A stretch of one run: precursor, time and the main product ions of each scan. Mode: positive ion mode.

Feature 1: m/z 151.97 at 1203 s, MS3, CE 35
108.794:142 135.016:999

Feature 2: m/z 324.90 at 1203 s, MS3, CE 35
144.847:260 162.849:429 246.679:55 270.865:194 279.548:149 289.027:999

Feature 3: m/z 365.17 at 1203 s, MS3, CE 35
185.034:205 203.062:999 245.154:130 275.051:129 305.236:385 347.240:99

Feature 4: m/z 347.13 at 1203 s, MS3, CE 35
184.908:999 261.172:60 275.242:243 319.521:74 343.690:126

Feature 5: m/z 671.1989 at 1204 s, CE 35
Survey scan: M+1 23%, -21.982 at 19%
329.152:999 347.154:66 365.180:214 425.412:50 491.288:32 509.325:52 581.028:42 605.249:41 612.236:47 653.251:37

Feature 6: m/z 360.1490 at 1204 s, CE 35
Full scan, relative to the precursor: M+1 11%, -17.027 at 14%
324.875:999 342.121:100 342.873:62

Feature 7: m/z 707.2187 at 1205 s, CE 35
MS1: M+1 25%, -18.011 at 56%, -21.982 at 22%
256.057:27 347.049:25 365.341:999 561.330:54 574.552:37 611.994:23 671.086:60

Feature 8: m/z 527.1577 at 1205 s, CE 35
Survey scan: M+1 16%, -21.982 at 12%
203.066:25 347.223:386 365.237:999 366.233:21 407.162:29 437.309:23 467.313:239 468.281:23 509.293:77

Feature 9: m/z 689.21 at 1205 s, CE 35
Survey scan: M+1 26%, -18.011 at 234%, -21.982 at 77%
347.208:194 365.126:212 509.259:333 510.276:41 527.243:999 528.306:39 569.208:49 629.355:332 630.354:92 671.356:49

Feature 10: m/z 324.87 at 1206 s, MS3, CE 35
126.891:100 145.059:154 153.242:58 162.693:999 252.917:56 270.920:364 288.900:557 307.262:38

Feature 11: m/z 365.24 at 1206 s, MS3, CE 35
184.972:568 203.103:930 274.978:217 305.230:999 347.277:290

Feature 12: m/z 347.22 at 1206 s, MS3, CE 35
184.949:999 275.057:213

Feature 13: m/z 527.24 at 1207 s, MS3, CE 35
202.883:33 347.346:217 365.279:999 366.403:42 467.335:154

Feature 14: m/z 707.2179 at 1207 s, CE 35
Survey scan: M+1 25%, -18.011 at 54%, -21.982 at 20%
365.130:999 383.090:21 469.285:37 548.748:22

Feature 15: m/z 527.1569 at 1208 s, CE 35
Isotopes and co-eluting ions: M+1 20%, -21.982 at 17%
347.205:381 365.219:999 366.179:25 407.144:25 467.267:118 509.109:70

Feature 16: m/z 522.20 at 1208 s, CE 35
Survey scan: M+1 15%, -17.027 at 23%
222.131:74 288.746:104 325.126:271 342.878:177 449.389:87 486.656:999 487.415:110 503.370:149 504.236:312 504.896:345

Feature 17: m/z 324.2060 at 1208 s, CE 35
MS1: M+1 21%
212.035:43 268.177:999 305.959:39

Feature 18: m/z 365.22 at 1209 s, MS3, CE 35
185.009:219 203.117:999 275.092:72 305.216:693 347.044:100

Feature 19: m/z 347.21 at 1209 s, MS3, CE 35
184.981:999 259.095:84 316.997:125

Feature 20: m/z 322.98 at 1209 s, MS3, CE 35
262.955:66 269.039:25 287.056:415 304.912:999

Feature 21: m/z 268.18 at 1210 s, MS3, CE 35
212.069:999 252.197:66

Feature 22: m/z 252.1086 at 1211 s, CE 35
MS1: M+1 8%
136.016:999

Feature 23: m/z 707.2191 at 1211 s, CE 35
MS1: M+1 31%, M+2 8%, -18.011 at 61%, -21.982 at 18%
365.253:999 551.349:41 589.210:159 684.831:70

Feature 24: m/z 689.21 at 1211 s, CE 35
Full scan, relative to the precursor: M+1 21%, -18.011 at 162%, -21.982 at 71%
347.272:187 365.190:239 509.271:514 510.118:62 527.391:999 528.366:38 569.069:53 617.902:48 629.331:422 630.174:40

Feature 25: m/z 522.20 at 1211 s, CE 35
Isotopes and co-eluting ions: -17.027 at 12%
288.767:49 324.966:999 390.981:50 468.966:62 470.333:63 486.187:437 486.954:915 504.580:558 505.382:86 513.076:50

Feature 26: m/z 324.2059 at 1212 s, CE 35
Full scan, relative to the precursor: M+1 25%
212.046:28 268.130:999 288.168:32 288.963:22 305.800:24

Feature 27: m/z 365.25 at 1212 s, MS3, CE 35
163.281:69 185.000:166 202.996:716 305.215:999 347.302:300

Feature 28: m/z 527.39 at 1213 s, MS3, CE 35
185.254:62 347.140:209 365.243:999 366.340:67 407.324:25 467.358:109

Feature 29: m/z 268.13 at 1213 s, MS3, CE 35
212.041:999 252.198:70

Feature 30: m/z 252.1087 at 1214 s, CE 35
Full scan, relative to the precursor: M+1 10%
136.013:999

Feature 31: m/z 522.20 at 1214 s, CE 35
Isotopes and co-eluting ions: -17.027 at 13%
324.930:215 342.998:102 460.222:191 461.689:110 477.238:41 480.974:51 486.130:181 486.830:999 504.175:210 504.789:565

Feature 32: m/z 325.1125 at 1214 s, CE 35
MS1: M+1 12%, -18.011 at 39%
212.060:30 268.145:999 269.128:269 289.092:36 307.015:47

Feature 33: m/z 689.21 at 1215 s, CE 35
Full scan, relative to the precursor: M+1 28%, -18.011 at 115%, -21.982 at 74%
347.209:163 365.245:120 423.125:30 509.342:386 527.277:999 528.410:33 599.286:47 629.309:292 630.460:70 671.247:29

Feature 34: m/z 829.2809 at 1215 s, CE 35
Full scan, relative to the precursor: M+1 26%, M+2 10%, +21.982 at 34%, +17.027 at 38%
341.090:120 399.810:661 591.175:358 648.635:314 657.798:726 696.385:777 788.718:598 793.042:999

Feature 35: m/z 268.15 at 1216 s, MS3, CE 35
212.166:999 252.222:64

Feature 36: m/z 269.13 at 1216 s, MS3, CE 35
71.895:31 185.114:21 212.028:371 213.196:999 237.113:22 253.325:71

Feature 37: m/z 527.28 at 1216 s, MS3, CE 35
185.076:109 203.125:69 347.111:460 365.177:999 407.078:74 437.485:75 467.250:267 468.460:134 510.391:55 518.960:92

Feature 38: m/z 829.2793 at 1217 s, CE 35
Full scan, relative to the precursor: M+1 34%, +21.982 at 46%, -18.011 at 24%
244.258:175 365.371:174 485.857:676 487.266:131 547.511:478 613.134:501 637.180:999 657.043:205 695.037:474 793.468:536

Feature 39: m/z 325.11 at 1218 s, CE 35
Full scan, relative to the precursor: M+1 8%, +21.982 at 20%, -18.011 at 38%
212.137:23 268.179:999 269.151:323 288.747:68 307.172:21

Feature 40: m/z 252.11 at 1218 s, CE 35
136.013:999 222.198:28

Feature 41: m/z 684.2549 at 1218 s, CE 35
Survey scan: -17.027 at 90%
214.216:460 232.932:159 325.165:224 486.857:999 565.799:460 594.303:436 648.907:286 665.587:782

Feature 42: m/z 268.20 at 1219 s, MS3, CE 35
212.065:999 252.197:51

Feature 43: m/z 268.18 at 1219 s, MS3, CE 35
212.097:999 252.195:62

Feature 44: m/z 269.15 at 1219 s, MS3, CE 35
167.050:35 185.310:38 197.072:131 212.186:419 213.203:999 253.214:47

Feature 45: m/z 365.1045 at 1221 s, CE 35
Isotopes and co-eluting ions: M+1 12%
184.945:168 203.044:833 245.162:52 275.110:331 305.183:999 335.186:21 346.651:53 347.267:945

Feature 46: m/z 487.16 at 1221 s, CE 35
145.056:160 169.924:147 270.913:161 288.794:174 325.048:591 326.172:166 348.217:273 426.762:308 468.202:999 469.075:495

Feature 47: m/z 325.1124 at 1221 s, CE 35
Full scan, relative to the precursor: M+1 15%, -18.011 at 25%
212.051:25 268.151:999 269.212:218 288.817:69 306.893:23

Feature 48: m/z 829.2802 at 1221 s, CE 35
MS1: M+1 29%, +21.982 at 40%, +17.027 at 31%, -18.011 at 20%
334.246:999 632.159:952 743.543:299 809.224:396

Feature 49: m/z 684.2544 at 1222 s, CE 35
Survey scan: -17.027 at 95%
346.053:999 486.913:841 504.318:542 523.495:856

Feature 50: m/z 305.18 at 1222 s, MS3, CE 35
142.857:140 245.138:999

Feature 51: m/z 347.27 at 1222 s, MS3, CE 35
171.410:213 200.995:429 203.210:456 247.001:678 287.096:179 316.896:999

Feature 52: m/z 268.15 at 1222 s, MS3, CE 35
212.060:999 252.206:66

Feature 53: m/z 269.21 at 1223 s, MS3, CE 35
195.960:30 212.023:215 213.110:999 253.193:62

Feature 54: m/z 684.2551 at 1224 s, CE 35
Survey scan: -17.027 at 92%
640.161:999

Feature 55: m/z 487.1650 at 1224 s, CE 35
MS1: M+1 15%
307.230:285 325.064:999 327.269:126 331.137:85 342.947:222 369.239:98 394.847:136 445.780:88 468.539:370 469.227:517

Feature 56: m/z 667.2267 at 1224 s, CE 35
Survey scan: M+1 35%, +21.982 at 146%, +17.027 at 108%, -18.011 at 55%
365.168:579 487.110:858 508.830:327 527.306:999 542.527:312 570.868:525 607.134:277 628.751:272 648.731:525 649.393:439

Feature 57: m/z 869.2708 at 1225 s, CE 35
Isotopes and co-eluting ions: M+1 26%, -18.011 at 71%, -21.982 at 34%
527.364:825 707.420:253 749.209:999 851.673:345

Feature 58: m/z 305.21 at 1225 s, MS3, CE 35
185.297:78 245.079:999 275.218:38 287.194:53

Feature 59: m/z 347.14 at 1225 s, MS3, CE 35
185.069:630 202.956:999 203.570:236 247.112:123 287.304:120 317.107:573 330.283:77

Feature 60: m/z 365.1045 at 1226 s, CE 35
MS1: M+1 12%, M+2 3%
184.811:113 202.999:630 204.228:29 244.996:40 275.103:164 305.158:734 320.157:24 347.188:999

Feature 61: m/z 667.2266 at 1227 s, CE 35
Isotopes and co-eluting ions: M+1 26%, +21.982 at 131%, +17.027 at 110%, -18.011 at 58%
504.891:999 527.449:929 547.026:845 628.552:222 631.544:213 644.709:318 649.111:790

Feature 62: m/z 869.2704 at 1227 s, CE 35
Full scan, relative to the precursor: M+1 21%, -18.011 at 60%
319.089:176 365.239:722 407.090:466 527.181:999 624.481:332 634.267:131 833.053:479 849.494:106 851.226:136

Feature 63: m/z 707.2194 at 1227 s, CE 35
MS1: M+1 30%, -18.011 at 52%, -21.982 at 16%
365.211:999 366.310:749 425.213:52 450.061:40 545.549:41 549.236:43 610.195:54 635.769:73 689.483:129 690.382:51

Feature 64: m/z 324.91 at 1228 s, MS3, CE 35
127.002:157 145.085:99 162.783:999 241.251:59 252.588:170 253.207:54 270.853:524 288.923:472

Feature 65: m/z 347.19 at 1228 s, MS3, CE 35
184.976:999 202.998:850 221.641:232 259.169:135 317.238:133 329.328:359

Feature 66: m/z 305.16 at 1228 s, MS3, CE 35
142.960:30 185.090:99 215.019:44 245.104:999

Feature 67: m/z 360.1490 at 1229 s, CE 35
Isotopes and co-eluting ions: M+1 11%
162.972:28 288.855:27 324.930:999 342.126:71 342.983:86

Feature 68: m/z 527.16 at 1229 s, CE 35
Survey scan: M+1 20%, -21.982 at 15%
203.039:22 347.154:439 348.250:41 365.167:999 366.285:25 455.265:22 467.259:239 468.161:32 509.366:85 510.302:59

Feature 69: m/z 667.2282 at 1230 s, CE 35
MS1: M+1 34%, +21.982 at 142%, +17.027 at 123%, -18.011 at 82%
271.057:469 365.254:111 485.039:241 504.024:115 546.331:329 566.890:751 649.046:999

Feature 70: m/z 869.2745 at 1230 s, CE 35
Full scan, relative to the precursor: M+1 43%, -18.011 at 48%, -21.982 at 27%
506.406:313 525.414:319 527.161:748 626.240:800 636.113:478 650.745:298 707.320:999

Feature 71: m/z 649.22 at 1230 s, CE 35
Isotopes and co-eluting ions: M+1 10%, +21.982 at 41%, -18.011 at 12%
245.059:388 325.289:886 365.128:602 463.323:338 509.371:917 526.908:527 595.313:299 621.320:470 630.903:999 631.771:319

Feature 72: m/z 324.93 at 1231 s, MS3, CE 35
127.015:127 144.916:466 162.771:999 163.504:73 191.100:24 252.938:283 270.886:736 287.054:57 288.782:721 307.054:76

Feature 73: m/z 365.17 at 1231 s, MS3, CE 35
184.985:358 203.041:773 275.111:150 305.083:999 347.018:209

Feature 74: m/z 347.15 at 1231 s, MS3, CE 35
184.863:999 245.086:622 245.839:301

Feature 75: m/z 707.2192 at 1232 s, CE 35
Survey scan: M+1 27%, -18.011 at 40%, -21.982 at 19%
365.248:999 368.362:28 511.155:25 585.046:22 609.178:71

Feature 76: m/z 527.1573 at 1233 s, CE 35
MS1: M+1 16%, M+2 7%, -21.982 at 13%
198.142:40 305.273:36 347.138:477 365.250:999 366.194:21 407.687:33 437.316:64 467.277:269

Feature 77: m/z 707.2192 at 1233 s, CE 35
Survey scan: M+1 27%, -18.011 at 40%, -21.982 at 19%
365.182:999 366.115:420 425.659:40 523.717:20 599.970:22 639.185:58 670.112:29 678.865:61 690.601:35

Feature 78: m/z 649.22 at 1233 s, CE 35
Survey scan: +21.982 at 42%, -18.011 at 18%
331.319:179 407.487:305 420.962:283 464.503:284 468.511:172 487.375:999 509.365:294 610.865:320 619.745:241 631.902:566

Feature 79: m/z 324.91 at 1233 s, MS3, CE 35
126.778:25 145.003:188 161.844:151 162.927:999 204.949:64 241.179:133 271.050:939 288.823:444 307.170:42

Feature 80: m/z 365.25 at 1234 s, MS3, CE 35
184.945:268 203.040:999 275.184:81 305.144:719 347.130:180

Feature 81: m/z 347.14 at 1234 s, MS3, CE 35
184.965:999

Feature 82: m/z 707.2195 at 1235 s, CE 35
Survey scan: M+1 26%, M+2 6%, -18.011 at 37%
365.151:999 431.507:80 671.122:146

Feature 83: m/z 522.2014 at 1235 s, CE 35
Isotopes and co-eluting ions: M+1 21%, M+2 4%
271.059:36 324.965:661 342.757:95 430.894:34 486.702:999 504.058:190 504.906:301

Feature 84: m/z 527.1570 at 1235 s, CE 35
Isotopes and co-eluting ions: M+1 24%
347.203:322 365.213:999 437.105:29 467.260:159 509.317:74

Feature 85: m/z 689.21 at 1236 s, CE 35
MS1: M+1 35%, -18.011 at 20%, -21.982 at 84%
347.219:229 365.186:207 467.340:34 509.338:354 527.334:999 528.217:61 569.436:30 629.336:312 630.368:52 671.148:56

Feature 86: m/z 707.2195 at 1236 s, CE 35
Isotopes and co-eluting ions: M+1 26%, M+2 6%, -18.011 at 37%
365.148:999 366.420:406

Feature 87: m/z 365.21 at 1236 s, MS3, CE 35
185.134:238 203.048:999 275.270:145 297.976:33 305.179:928 335.113:103 347.355:108 348.157:27

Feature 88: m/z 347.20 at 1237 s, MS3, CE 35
185.045:999 329.319:236

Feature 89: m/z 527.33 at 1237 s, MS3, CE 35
202.876:51 347.195:446 365.187:999 467.351:71 509.499:49

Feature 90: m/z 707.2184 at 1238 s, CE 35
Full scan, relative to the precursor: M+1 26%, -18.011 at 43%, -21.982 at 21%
352.297:24 365.198:999 369.846:21 567.651:30

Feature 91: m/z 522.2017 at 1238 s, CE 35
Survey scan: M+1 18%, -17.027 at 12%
183.010:28 286.336:30 325.030:285 342.684:92 428.129:48 450.286:30 486.678:999 487.447:124 503.537:94 504.962:102

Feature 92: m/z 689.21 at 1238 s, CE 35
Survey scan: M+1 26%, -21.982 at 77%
347.129:163 365.200:141 467.241:25 509.185:367 510.235:49 527.276:999 528.421:31 629.297:239 630.332:69 671.326:36

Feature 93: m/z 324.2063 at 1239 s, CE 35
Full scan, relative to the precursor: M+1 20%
212.156:35 233.970:30 268.237:999 306.018:25

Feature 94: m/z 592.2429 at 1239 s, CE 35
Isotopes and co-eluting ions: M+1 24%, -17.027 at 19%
187.019:356 204.935:412 331.308:42 349.029:619 361.027:32 366.669:999 528.650:82 557.343:363 560.020:70 574.648:357

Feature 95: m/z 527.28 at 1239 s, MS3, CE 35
184.882:32 203.086:85 275.271:21 347.194:510 365.278:999 366.373:41 380.607:20 437.315:103 467.304:319 509.233:61

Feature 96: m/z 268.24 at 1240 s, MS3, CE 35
212.058:999 252.140:75

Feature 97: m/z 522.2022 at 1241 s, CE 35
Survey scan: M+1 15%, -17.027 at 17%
180.048:40 325.184:296 342.849:102 366.394:29 433.917:37 472.182:29 486.842:999 499.805:22 504.507:329 505.387:70

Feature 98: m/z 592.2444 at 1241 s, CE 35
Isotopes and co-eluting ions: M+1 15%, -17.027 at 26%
187.071:999 204.796:626 348.815:319 554.004:176 574.629:600

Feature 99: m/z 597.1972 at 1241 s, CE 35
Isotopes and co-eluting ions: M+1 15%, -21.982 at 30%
389.154:999 390.211:85 393.247:291 394.184:30 506.957:25 551.285:203 559.070:40

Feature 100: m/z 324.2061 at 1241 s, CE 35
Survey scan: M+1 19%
212.187:36 233.982:32 268.127:999 306.034:35

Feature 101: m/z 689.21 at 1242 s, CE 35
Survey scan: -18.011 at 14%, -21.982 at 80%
347.203:166 365.185:162 509.206:359 510.223:20 527.215:999 528.367:24 629.377:302 630.472:46 656.457:26 671.261:55

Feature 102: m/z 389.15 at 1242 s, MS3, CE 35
168.799:87 185.226:999 226.967:190 299.436:140 329.263:88

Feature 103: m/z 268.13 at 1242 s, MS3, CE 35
212.045:999 252.119:59

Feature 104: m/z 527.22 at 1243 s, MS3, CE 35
305.029:26 347.293:877 365.174:999 437.300:48 467.357:196 468.130:55 496.883:54 509.242:36

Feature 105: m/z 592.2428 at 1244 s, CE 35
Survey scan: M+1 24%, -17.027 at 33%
186.928:756 204.884:375 349.087:752 366.239:352 366.875:830 528.571:334 556.251:325 556.918:213 574.401:999 575.320:328

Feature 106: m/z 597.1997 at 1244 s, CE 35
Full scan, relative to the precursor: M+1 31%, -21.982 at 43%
389.271:999 390.195:75 393.171:135 551.280:118 552.302:25 560.813:26 572.669:31

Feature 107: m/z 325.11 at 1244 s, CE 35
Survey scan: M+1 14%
212.187:26 268.149:999 269.130:258 288.969:57

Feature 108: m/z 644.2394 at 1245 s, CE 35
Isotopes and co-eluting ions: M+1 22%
231.269:170 267.014:833 302.908:999 324.929:673 464.283:109 464.917:72 486.828:321 609.281:90 617.034:132 626.472:127

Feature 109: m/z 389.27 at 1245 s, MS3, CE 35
184.755:356 245.253:911 329.192:999 371.402:162

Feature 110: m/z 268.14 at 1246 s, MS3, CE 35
212.116:999 252.196:121

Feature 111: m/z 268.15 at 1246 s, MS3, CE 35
120.063:31 212.121:999

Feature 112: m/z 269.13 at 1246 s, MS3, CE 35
157.058:36 185.215:33 212.072:279 213.153:999 237.400:21

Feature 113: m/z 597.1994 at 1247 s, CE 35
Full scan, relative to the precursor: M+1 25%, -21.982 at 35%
231.106:25 347.243:23 389.158:999 390.088:141 393.311:125 551.440:115 579.383:31

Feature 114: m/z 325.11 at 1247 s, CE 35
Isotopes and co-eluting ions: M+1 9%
212.172:26 268.148:999 269.147:334 271.124:21 288.847:64

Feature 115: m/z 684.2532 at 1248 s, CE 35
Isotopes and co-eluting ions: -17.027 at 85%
258.294:296 325.127:792 487.032:841 492.216:308 498.790:326 512.884:593 578.380:683 582.874:452 586.218:743 666.594:999

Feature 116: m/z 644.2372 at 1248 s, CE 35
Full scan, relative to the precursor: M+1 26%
206.933:132 216.230:88 267.060:385 300.701:254 302.876:999 324.710:256 464.554:145 486.901:125 572.238:92 608.280:259

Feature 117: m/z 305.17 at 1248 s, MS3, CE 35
107.103:27 142.940:41 184.916:35 215.148:33 245.131:999 287.208:40

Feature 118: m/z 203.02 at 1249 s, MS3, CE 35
113.011:999 142.875:527

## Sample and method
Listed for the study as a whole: food metagenome, blank sample
Instrument: LTQ-FT (Thermo Fisher Scientific)
Sample: organism: food metagenome; food: Bread
Dataset: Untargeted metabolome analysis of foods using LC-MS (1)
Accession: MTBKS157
